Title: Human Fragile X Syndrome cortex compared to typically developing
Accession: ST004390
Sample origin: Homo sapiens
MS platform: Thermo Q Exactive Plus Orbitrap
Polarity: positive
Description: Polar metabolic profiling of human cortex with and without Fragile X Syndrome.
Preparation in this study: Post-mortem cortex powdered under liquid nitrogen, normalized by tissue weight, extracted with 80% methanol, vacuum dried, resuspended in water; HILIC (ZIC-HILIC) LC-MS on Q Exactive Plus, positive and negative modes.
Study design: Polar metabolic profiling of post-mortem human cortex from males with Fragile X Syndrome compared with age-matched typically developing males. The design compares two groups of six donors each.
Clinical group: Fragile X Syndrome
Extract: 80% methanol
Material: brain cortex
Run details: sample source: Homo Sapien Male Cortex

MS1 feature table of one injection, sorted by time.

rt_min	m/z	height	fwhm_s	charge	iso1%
11.74	877.053	1.2e5	15	-	-
11.76	712.824	2.7e5	9	-	-
11.76	844.566	1.4e5	17	-	-
11.79	189.135	5.8e5	22	-	-
11.79	220.925	1.1e5	41	-	-
11.81	714.640	2.3e5	17	-	-
11.81	712.480	2.0e5	26	-	-
11.81	659.825	1.3e5	10	-	-
11.81	205.118	9.3e4	9	-	-
11.84	183.110	1.4e5	17	-	-
11.84	164.930	9.3e4	41	-	-
11.86	933.939	2.4e5	15	-	-
11.86	933.997	2.4e5	12	-	-
11.88	933.718	1.9e5	20	-	-
11.91	185.111	6.4e5	7	-	-
11.93	651.126	1.9e5	15	-	-
11.96	988.408	1.5e5	28	-	-
11.98	115.081	2.4e5	20	-	-
12.01	988.818	2.2e5	25	-	-
12.01	705.389	1.1e5	10	-	-
12.03	933.552	1.8e5	10	-	-
12.03	714.643	1.7e5	9	-	-
12.03	714.893	1.2e5	7	-	-
12.03	934.108	1.2e5	26	-	-
12.03	132.089	7.2e4	34	-	-
12.03	89.071	6.0e4	22	-	-
12.08	705.055	1.9e5	23	-	-
12.08	735.562	1.5e5	16	-	-
12.08	523.998	1.1e5	18	-	-
12.08	250.038	1.0e5	15	-	-
12.08	144.138	7.8e4	63	-	-
12.10	252.134	8.0e4	16	-	-
12.13	157.170	4.7e5	80	-	-
12.13	884.628	1.3e5	22	-	-
12.13	884.788	1.2e5	7	-	-
12.15	988.878	2.0e5	29	-	-
12.15	988.937	1.7e5	23	-	-
12.18	933.997	1.7e5	7	-	-
12.18	146.980	1.3e5	66	-	-
12.18	84.012	6.1e4	29	-	-
12.20	884.681	1.5e5	25	-	-
12.22	142.948	1.4e5	68	-	-
12.22	487.213	1.3e5	19	-	-
12.25	128.954	1.8e5	54	-	-
12.25	250.051	1.6e5	58	-	-
12.25	651.052	1.4e5	18	-	-
12.25	650.975	1.1e5	18	-	-
12.25	712.606	1.0e5	13	-	-
12.25	178.035	6.4e4	15	-	-
12.27	124.041	9.0e4	71	-	-
12.27	760.178	8.7e4	9	-	-
12.27	325.160	8.6e4	16	-	-
12.30	659.901	1.2e5	20	-	-
12.30	96.045	6.8e4	26	-	-
12.30	183.186	6.7e4	23	-	-
12.30	131.162	6.1e4	18	-	-
12.30	142.086	4.8e4	18	-	-
12.32	933.551	1.6e5	20	-	-
12.32	714.476	1.0e5	15	-	-
12.32	316.284	5.4e4	12	-	-
12.35	670.688	1.6e5	12	-	-
12.37	715.261	7.2e4	9	-	-
12.37	182.165	6.1e4	12	-	-
12.39	659.671	1.1e5	13	-	-
12.42	735.691	1.1e5	19	-	-
12.42	159.149	6.3e4	16	-	-
12.44	133.101	6.8e4	15	-	-
12.47	714.809	1.8e5	55	-	-
12.47	714.893	1.7e5	13	-	-
12.47	670.777	1.3e5	19	-	-
12.49	651.726	1.5e5	15	-	-
12.49	691.073	1.4e5	17	-	-
12.52	705.138	2.2e5	9	-	-
12.52	254.147	1.8e5	25	-	-
12.52	198.112	8.7e4	13	-	-
12.52	120.089	7.9e4	60	-	-
12.52	94.066	6.6e4	16	-	-
12.54	247.184	2.8e5	22	-	-
12.54	214.155	2.8e5	22	-	-
12.54	659.979	1.2e5	13	-	-
12.54	933.497	1.1e5	20	-	-
12.54	200.139	8.1e4	10	-	-
12.54	197.128	7.9e4	22	-	-
12.56	215.139	1.7e5	20	-	-
12.56	276.071	1.4e5	16	-	-
12.56	204.171	9.0e4	31	-	-
12.56	267.059	8.9e4	26	-	-
12.56	111.044	8.5e4	66	-	-
12.56	233.162	7.2e4	17	-	-
12.56	89.071	7.1e4	29	-	-
12.59	304.066	2.9e5	19	-	-
12.59	366.040	1.6e5	20	-	-
12.59	714.558	1.6e5	35	-	-
12.59	112.076	1.3e5	29	-	-
12.59	130.091	8.8e4	19	-	-
12.59	258.061	8.5e4	13	-	-
12.59	212.084	6.7e4	29	-	-
12.59	258.110	6.6e4	12	-	-
12.61	210.109	2.1e5	29	-	-
12.61	360.032	1.6e5	16	-	-
